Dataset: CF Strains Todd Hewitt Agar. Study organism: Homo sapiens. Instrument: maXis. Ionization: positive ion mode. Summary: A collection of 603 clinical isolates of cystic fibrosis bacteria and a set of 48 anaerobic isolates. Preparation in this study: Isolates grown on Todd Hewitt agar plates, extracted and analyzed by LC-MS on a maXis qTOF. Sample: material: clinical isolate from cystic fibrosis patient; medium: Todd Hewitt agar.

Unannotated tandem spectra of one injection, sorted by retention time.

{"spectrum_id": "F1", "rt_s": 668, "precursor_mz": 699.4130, "MZ": [699.4119,176.0621,678.2160,216.9195,255.1611,157.1044,352.8023,560.9849,330.9932,221.1354,697.5567,148.0374,175.0302,203.1268,512.7396,158.1202,163.1312,639.0241,392.1758,386.9847,442.3014,301.3242,429.2794,639.3910,87.0437,382.9245,475.2870,697.4886,135.0034,242.2754,274.9402,311.2847,386.2577,401.8322,166.1231,564.9800], "h": [999,354,207,168,156,149,147,145,142,140,140,138,138,135,135,133,133,133,131,124,122,119,115,115,113,113,113,113,110,110,110,110,110,110,108,108]}

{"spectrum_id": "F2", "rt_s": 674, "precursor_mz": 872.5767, "MZ": [872.5717,287.1863,870.6085,870.1410,200.1163,145.0843,206.1424,117.0928,186.1249,843.0781,604.1279,81.0312,290.7192,377.2593,229.1427,316.2257,87.0447,371.2446,318.8932,256.2569,311.0085,374.7730,293.2260,362.7523,707.4501,761.7732,469.1153,701.7881,206.1224,487.3513,715.7067,281.1860,314.7428,851.0101,447.1697,496.8234], "h": [999,246,228,220,172,156,156,152,150,150,148,144,142,140,137,137,135,129,127,125,125,125,123,121,121,121,119,117,115,115,115,113,113,113,111,111]}

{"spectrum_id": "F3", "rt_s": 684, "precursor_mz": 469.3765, "MZ": [162.0492,132.9902,382.0738,176.0651,467.2612,179.0616,467.3901,101.0715,198.9620,287.1743,134.9966,162.9919,172.9747,200.9494,287.1979,363.8168,193.1033,197.1882,193.0066,356.2466,90.9804,345.2417,186.8998,261.9428,315.1801,352.3998,105.0734,210.0624,232.1119,333.2001,466.2218,467.5405,387.1927,424.0244,382.3186,275.9536], "h": [999,472,452,445,438,404,397,370,370,370,363,356,356,356,356,356,349,335,329,329,322,315,301,294,294,294,287,287,287,280,280,280,274,260,253,219]}

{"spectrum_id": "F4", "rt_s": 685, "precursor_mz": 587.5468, "MZ": [587.5480,216.9282,585.5093,130.1648,161.0207,530.4456,489.8331,403.3402,134.0236,584.9041,158.9643,226.9676,134.9960,163.0552,565.3821,117.0888,528.4239,324.8992,545.3974,546.4611,248.8735,283.2795,313.2697,314.2769,314.0478,502.3143,325.8347,367.2293,585.4511,87.0420,90.9784,517.3552,162.0557,357.9215,418.2433,200.9520], "h": [999,92,89,69,67,67,66,64,62,62,61,61,60,60,59,58,58,57,57,57,56,54,53,53,52,52,50,50,50,49,49,47,46,46,46,45]}

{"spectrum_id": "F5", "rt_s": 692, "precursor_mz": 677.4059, "MZ": [677.4048,135.0055,163.0015,228.9630,492.0916,175.0360,646.6135,421.8603,496.2899,297.2725,184.8866,268.8234,310.8145,495.3028,117.0863,561.4409,675.4711,524.4181,631.4114,663.4512,284.9744,431.9725,199.1492,337.9412,609.0362,642.9135,270.9724,525.5568,158.9610,269.1853,675.4151,362.8758,407.0608,533.4934,608.3937,367.1599], "h": [999,232,176,176,171,152,141,138,136,134,131,131,131,129,127,127,124,122,122,122,120,120,117,115,113,113,110,110,108,108,108,106,106,106,106,103]}

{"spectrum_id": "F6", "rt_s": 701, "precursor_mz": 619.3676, "MZ": [619.3615,135.0002,176.0658,573.3549,617.5880,615.5892,117.0889,333.2290,387.1810,497.8339,574.3851,315.0036,594.4094,271.0387,311.2940,355.1555,132.0999,617.3574,190.9656,284.2744,400.1332,609.5632,173.1159,616.4686,385.1730,342.9738,372.0530,480.9430,616.5817,318.9924,454.5010,603.3558,159.1169,281.2892,418.0161,617.2932], "h": [999,312,186,181,165,144,121,119,119,119,107,104,102,98,98,98,97,97,95,95,95,93,91,91,88,86,86,86,84,81,81,81,79,79,79,79]}

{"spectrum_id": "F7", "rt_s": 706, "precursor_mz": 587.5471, "MZ": [587.5499,474.3112,418.2462,475.3186,530.3775,584.5392,531.3807,445.3383,476.3170,176.0696,362.1900,419.2542,200.9550,329.8302,363.1799,585.5447,405.9478,233.1791,342.2213,180.8937,437.7983,204.9139,416.1647,306.1266,473.5125,158.9651,283.1702,359.9970,438.4849,421.2575,474.4084,402.0162,565.3826,216.9199,282.1667,486.8989], "h": [999,850,361,354,313,269,195,145,136,135,127,123,113,110,108,107,102,99,99,89,89,88,88,86,83,82,82,82,82,80,80,79,79,77,77,77]}

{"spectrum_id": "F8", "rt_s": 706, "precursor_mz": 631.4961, "MZ": [530.3772,586.4327,474.3146,531.3751,226.9503,587.4419,418.2509,176.0675,474.3575,475.3146,629.0936,629.7772,410.8409,584.7844,183.0739,301.2384,418.4632,368.3123,101.0834,257.0975,476.3178,105.1141,230.9805,627.9526,177.0720,312.0397,337.2801,367.9308,324.2051,391.0198,628.7449,158.9630,316.9682,90.9747,200.9775,360.9784], "h": [999,523,469,393,299,280,255,218,191,181,179,170,168,165,161,161,161,158,154,154,149,145,140,140,138,138,138,135,133,133,133,131,129,126,126,126]}

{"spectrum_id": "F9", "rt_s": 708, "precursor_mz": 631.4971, "MZ": [530.3777,586.4406,418.2475,531.3776,474.3109,475.3217,587.4449,530.4724,135.0040,629.1006,586.5207,350.2432,461.9404,133.9919,227.1181,362.9990,281.0298,462.9364,204.0581,329.1130,356.8554,380.1730,535.3622,244.2608,176.9720,298.9148,216.9321,252.8763,273.0295,305.1541,231.0355,383.7122,476.3189,498.7979,588.4341,132.9836], "h": [999,460,386,372,346,299,289,175,170,158,155,141,126,118,118,116,113,113,111,111,111,111,111,108,106,101,100,98,96,95,93,93,91,91,91,90]}

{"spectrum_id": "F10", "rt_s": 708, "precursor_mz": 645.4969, "MZ": [608.4221,242.8492,176.0661,364.8914,176.0344,201.1330,497.1167,603.0300,461.7353,476.2820,371.1763,562.4619,609.4720,304.0023,474.3230,609.4221,255.0558,586.4344,162.0495,216.9351,242.0413,612.2818,635.0829,132.0979,287.0031,317.9572,444.9536,550.4713,355.0289,586.0845,186.8948,257.9052,359.1310,455.7616,579.5338,582.8789], "h": [999,103,86,63,62,62,62,60,57,57,55,55,55,54,52,52,51,50,48,48,48,48,48,47,47,46,46,46,45,45,44,43,42,42,42,42]}

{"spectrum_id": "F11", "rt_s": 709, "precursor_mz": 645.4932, "MZ": [608.4199,216.9199,513.0228,643.3904,609.4173,135.0003,626.4343,294.1831,376.9348,314.8907,587.5519,552.6409,364.9931,382.8474,609.5632,261.1712,288.0778,348.9341,643.5458,250.1078,292.9875,324.2258,331.0734,351.2365,409.0258,337.1816,563.7909,608.5624,623.4229,177.0483,395.1938,608.2094,132.0953,272.0247,548.8062,464.9378], "h": [999,202,115,111,106,98,82,81,73,72,72,70,66,64,64,62,62,62,62,61,61,61,61,61,61,60,59,58,58,57,55,55,54,54,54,53]}

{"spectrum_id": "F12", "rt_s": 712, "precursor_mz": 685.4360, "MZ": [685.4329,176.0633,643.3956,415.0307,107.9705,288.0715,177.1068,260.1510,331.2367,285.0093,133.0890,177.0671,184.8890,644.3948,101.0705,304.0194,437.8990,616.9337,468.9306,557.0012,575.6206,312.0333,315.2935,643.4462,255.9708,316.9299,359.0233,648.3618,649.4252,286.0238,339.2770,583.0225,683.1921,352.6803,525.3543,407.2072], "h": [999,215,163,155,146,134,132,130,127,125,123,123,123,123,121,121,121,121,119,119,119,115,115,115,113,111,109,109,107,105,105,105,105,100,100,98]}

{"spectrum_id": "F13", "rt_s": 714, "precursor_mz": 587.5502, "MZ": [587.5505,474.3110,226.9538,530.3784,418.2462,332.8863,163.0759,531.3815,475.3711,556.5557,128.9568,162.9871,258.8957,421.0380,470.5291,215.1642,134.0217,162.0517,564.1507,190.9714,363.1844,585.5330,270.9770,342.2238,362.1879,382.9764,80.9490,306.1375,256.9104,315.1911,371.3063,486.3561,245.9849,532.3809,107.9643,262.2586], "h": [999,355,182,171,127,117,113,105,103,103,100,100,100,99,94,91,90,90,90,88,88,88,86,86,85,85,83,82,80,79,79,79,77,77,76,76]}

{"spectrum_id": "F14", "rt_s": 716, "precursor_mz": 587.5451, "MZ": [587.5459,474.3096,216.9253,256.9026,530.3900,365.0341,135.0002,322.0310,474.3988,201.1011,205.0928,259.0450,418.2509,117.0908,286.0092,316.1824,418.2794,419.2516,101.0692,281.1486,158.9612,210.0562,345.0932,177.0770,362.1873,486.9989,508.8038,186.8885,226.9490,257.9008,339.1549,542.9900,576.2243,98.1370,286.1505,311.1513], "h": [999,368,244,186,181,176,169,169,162,159,157,157,152,149,147,147,142,142,137,132,129,129,129,127,127,127,127,119,119,114,114,114,112,109,109,109]}

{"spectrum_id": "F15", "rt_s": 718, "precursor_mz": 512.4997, "MZ": [512.5052,469.3795,257.2724,256.2631,312.0398,175.0386,216.9210,283.2616,218.9327,176.0619,284.2672,174.7910,95.0580,158.9813,416.7117,100.0804,162.9916,206.1162,163.0830,184.9803,443.1840,186.1067,102.0609,159.0991,453.7758,376.2050,176.0700,252.8689,175.0697,304.9758,479.3848,197.0790,251.0513,162.0843,208.9944,323.9390], "h": [999,778,421,408,408,400,374,353,349,319,302,293,285,276,264,259,259,255,251,251,251,247,242,238,230,225,221,217,213,213,213,204,200,196,196,196]}

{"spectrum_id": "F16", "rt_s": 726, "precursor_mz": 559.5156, "MZ": [559.5153,158.9644,218.9112,515.3170,226.9484,455.2124,357.2182,516.3094,267.9803,356.0657,415.2480,390.6811,533.3381,113.1261,162.0493,493.9506,256.9090,545.5037,184.2105,512.7080,124.1087,162.0083,162.9992,175.0355,457.2796,226.0818,314.8548,431.1389,540.4453,80.9469,513.3789,557.3555,183.0575,322.9950,424.8221,220.0489], "h": [999,163,158,156,154,147,140,133,131,129,120,117,117,113,113,106,103,101,97,94,92,92,92,92,92,90,90,90,90,89,89,89,85,85,85,83]}

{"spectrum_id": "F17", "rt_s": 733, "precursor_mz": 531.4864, "MZ": [531.4852,216.9202,90.9786,134.9970,158.9670,242.9345,373.1854,176.0659,132.9909,371.9269,261.0366,307.2897,57.9894,300.0841,235.0684,302.9561,174.0249,308.0114,160.0261,226.9557,398.0963,459.2904,461.0302,419.9657,421.2989,244.0959,323.0282,438.0028,226.8932,261.0687,363.1804,326.8517,387.9641,282.8888,316.8625,418.9966], "h": [999,244,223,206,173,140,136,132,130,128,120,120,114,114,109,109,107,107,105,101,101,101,101,99,99,95,95,93,91,91,91,89,87,85,85,85]}

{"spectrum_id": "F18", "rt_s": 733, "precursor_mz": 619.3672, "MZ": [619.3651,617.4272,573.3585,341.2130,617.3828,221.0474,475.3188,346.9729,496.3629,515.4184,176.0596,603.9132,458.9965,68.9594,177.0432,298.0181,449.3290,288.0748,382.8672,617.4957,286.0102,310.3114,198.9314,158.9642,332.0656,395.8901,531.5004,616.4397,314.0661,356.2506,594.3907,615.5911,357.1480,135.0038,244.1269,616.5749], "h": [999,347,317,199,199,150,150,148,148,148,145,143,136,134,134,134,134,131,131,124,120,117,110,108,103,103,103,103,101,101,101,101,98,96,96,96]}

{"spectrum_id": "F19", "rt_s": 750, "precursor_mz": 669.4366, "MZ": [669.4391,226.9484,203.1253,434.9708,426.1396,406.0003,346.0335,87.0412,355.0921,99.0789,270.9810,500.9439,531.3260,162.9920,558.9683,601.3657,648.0425,648.4575,666.7786,164.0571,176.0605,390.7844,621.7766,406.9381,463.1710,398.0050,398.9216,417.2445,362.9289,532.0365,262.9543,395.0969,425.0241,430.9131,429.8038,667.4844], "h": [999,221,204,145,135,129,125,123,121,116,116,116,116,112,112,112,112,112,112,110,108,108,108,106,106,104,104,104,102,102,100,98,98,98,96,96]}

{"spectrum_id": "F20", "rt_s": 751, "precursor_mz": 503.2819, "MZ": [503.2785,175.0344,162.0512,184.8801,458.2863,437.1985,176.0388,80.9450,90.9744,206.9702,76.9343,445.0143,488.2233,206.8987,299.0405,415.1707,172.0317,443.4598,501.4392,280.0595,387.1917,399.2315,148.9530,176.0652,457.2784,485.4907,140.9857,228.1337,252.8687,258.9201,311.9968,357.1879,291.2777,501.3338,247.1856,371.1706], "h": [999,217,171,157,155,152,145,143,141,141,136,134,129,127,125,125,122,122,120,118,113,113,108,108,106,102,97,97,97,97,97,97,95,90,88,88]}

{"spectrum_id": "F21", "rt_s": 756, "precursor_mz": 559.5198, "MZ": [559.5165,515.3259,233.0798,557.4398,335.1381,176.0706,286.0714,355.0331,139.0835,90.9792,457.2785,134.0196,284.3524,296.9935,520.9948,557.5025,194.0277,206.9029,242.8464,284.9729,461.2404,493.8560,516.3251,305.2065,132.9906,162.0520,216.9267,256.2608,270.9785,353.0917,148.0406,223.0147,298.0153,401.3364,286.9563,323.9872], "h": [999,195,126,118,99,94,94,94,93,91,90,88,88,88,88,88,86,83,83,83,83,82,82,80,77,77,77,77,77,75,74,74,74,74,72,72]}

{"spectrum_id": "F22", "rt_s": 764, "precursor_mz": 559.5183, "MZ": [559.5225,494.8679,557.3626,106.9937,216.9527,257.8159,356.0636,488.5423,218.9219,430.9263,224.1828,256.2670,278.1646,557.4449,226.9415,493.1712,530.0951,278.9809,158.9669,402.0094,508.1966,242.2951,556.5140,261.1815,388.3407,421.2424,552.4462,330.8537,523.3793,203.1200,556.4155], "h": [999,483,469,428,387,387,387,381,374,374,367,367,367,353,347,306,292,279,272,272,272,265,265,258,245,238,224,197,197,177,177]}

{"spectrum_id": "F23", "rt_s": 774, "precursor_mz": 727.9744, "MZ": [685.4358,686.4368,687.4390,688.4468,727.9721,685.0682,200.1274,260.9496,87.0439,523.9284,685.5731,600.0936,704.9775,256.9032,391.3148,411.1111,352.8964,158.9645,310.3461,405.3394,592.4797,167.9836,688.0737,622.8474,661.4299,676.1791,638.2517,281.0959,403.2010,688.2145,118.0913,359.2094,650.7878,686.5519,216.9244,641.7721], "h": [999,582,193,107,99,93,83,78,72,68,68,67,66,65,63,63,61,60,59,56,54,53,53,51,51,51,50,49,49,49,46,46,46,45,42,42]}

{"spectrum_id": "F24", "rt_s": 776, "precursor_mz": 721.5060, "MZ": [685.4356,607.3897,552.3267,551.3288,663.4543,229.1384,200.1190,226.9548,685.5188,148.9995,686.4456,87.0439,535.3613,651.3611,552.3608,132.1045,678.9943,124.9364,537.3863,384.0348,592.4871,646.9243,135.0060,299.1858,608.4130,664.4501,551.1094,90.9747,538.3967,539.3473,608.3791,645.9387,439.2015,536.9769,694.7804,460.1979], "h": [999,133,117,115,92,74,72,67,67,66,65,64,64,64,63,62,62,61,61,59,59,59,57,56,55,55,54,53,53,52,52,50,49,49,49,48]}

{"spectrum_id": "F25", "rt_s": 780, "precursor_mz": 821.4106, "MZ": [685.4337,686.4406,156.1369,158.1020,607.3791,685.5658,687.4404,157.0826,723.4290,319.2097,677.8044,742.5184,159.0897,221.1362,441.2418,631.2711,687.5432,688.4579,326.9742,137.0721,410.9264,677.2146,226.9406,229.1357,407.3157,537.3740,817.3334,225.1600,752.0392,782.0823,394.7482,689.4471,155.1155,604.9743,685.5470,477.0109], "h": [999,398,154,127,88,79,77,74,70,67,67,67,64,64,64,64,64,61,60,58,57,57,56,55,55,55,55,54,54,54,53,53,51,51,50,49]}

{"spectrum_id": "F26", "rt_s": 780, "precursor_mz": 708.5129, "MZ": [607.3905,551.3277,663.4542,495.2687,552.3347,608.3919,664.4562,496.2690,708.5122,553.3391,663.5403,439.1961,609.4016,665.4563,554.3310,665.5022,118.0506,283.2606,557.7717,667.4681,440.1996,468.2471,664.5459,705.5004,495.1358,370.2273,549.2038,380.7393,410.1817,324.6995,498.2923,551.4288], "h": [999,753,698,548,430,401,319,132,108,92,92,90,76,66,56,55,54,54,54,54,46,46,46,46,45,44,44,43,41,40,40,40]}

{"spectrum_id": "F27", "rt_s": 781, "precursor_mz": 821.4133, "MZ": [685.4377,686.4427,687.4393,302.2166,183.2091,157.0828,128.9548,164.1059,685.5577,754.4187,234.1919,158.0959,217.1695,757.0309,233.1890,687.8880,713.0676,157.1351,158.0760,394.2393,377.2409,444.4550,100.0948,394.7328,685.0546,310.8304,545.6829,158.1602,158.9595,417.0222,515.3698,663.4528,718.9614,156.1410,218.9190,90.9844], "h": [999,566,184,80,70,67,66,66,66,64,62,60,59,59,58,58,58,56,56,56,55,55,54,54,54,52,50,49,49,48,48,48,48,47,46,45]}

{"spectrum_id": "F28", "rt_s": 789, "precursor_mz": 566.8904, "MZ": [226.9503,158.9635,90.9760,311.2975,162.0492,294.9339,148.9268,174.0143,564.3814,362.9101,227.9546,107.0881,176.0664,200.9495,497.0050,371.1625,278.9969,355.0995,285.2910,168.0764,303.7834,564.5986,175.0385,284.3048,322.8922,320.9199,339.2035,424.9748,340.1524,565.2224,224.0305,346.7838,309.3246,313.9849,218.9155,330.2385], "h": [999,366,235,231,203,135,123,122,120,110,108,104,102,100,100,98,96,96,93,91,87,87,85,85,81,77,77,77,75,75,73,73,71,71,69,69]}

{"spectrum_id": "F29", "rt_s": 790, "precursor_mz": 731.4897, "MZ": [686.4370,687.4395,688.4352,226.9498,698.9313,90.9804,704.8616,727.4883,670.2993,184.0722,686.8620,206.1367,397.2438,551.3102,207.9992,685.9689,322.9708,325.2726,449.9104,261.1617,685.4437,298.0247,456.8319,225.2163,272.9765,495.2737,704.4459,589.5118,687.7038,449.6659,607.8470,663.4562,692.4297,703.2264,322.2710,343.1286], "h": [999,900,305,214,112,105,102,98,96,95,95,90,90,87,86,86,85,85,83,80,80,79,79,77,76,71,71,70,70,69,69,69,69,69,67,67]}

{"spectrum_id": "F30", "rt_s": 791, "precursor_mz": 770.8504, "MZ": [226.9510,362.9240,195.0016,430.9153,158.9624,294.9385,498.8949,102.0572,110.0678,242.2853,429.0911,497.2711,160.9655,221.8579,111.0894,250.8914,135.9756,226.9821,106.9545,569.9869,252.9075,344.9207,154.0007,565.3501,151.1524,250.0891,200.9539,184.8915,347.2616,361.9312,398.8501,159.9657,296.0103,454.8659,488.8006,227.9507], "h": [999,584,387,276,263,161,161,133,130,130,130,130,126,126,124,124,122,122,120,120,118,118,117,117,115,113,111,109,107,107,107,105,105,105,105,104]}

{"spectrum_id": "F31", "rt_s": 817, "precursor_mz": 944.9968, "MZ": [736.9704,832.6288,336.1752,175.0360,509.5994,549.8271,758.9066,521.0298,741.4564,744.9573,484.7438,697.3665,841.6821,769.2536,909.4686,350.9351,406.4331,294.9374,708.7993,800.6474,771.5765,693.3353,755.9031,713.2732,755.6626,523.2965,832.3192,178.0206,324.9819,944.9908,665.9012,181.9462,472.2422,804.1217,661.3640,664.5527], "h": [999,977,846,801,735,725,714,692,692,692,681,670,659,648,637,626,615,604,604,593,582,571,549,527,527,516,516,494,494,483,450,439,428,428,417,406]}
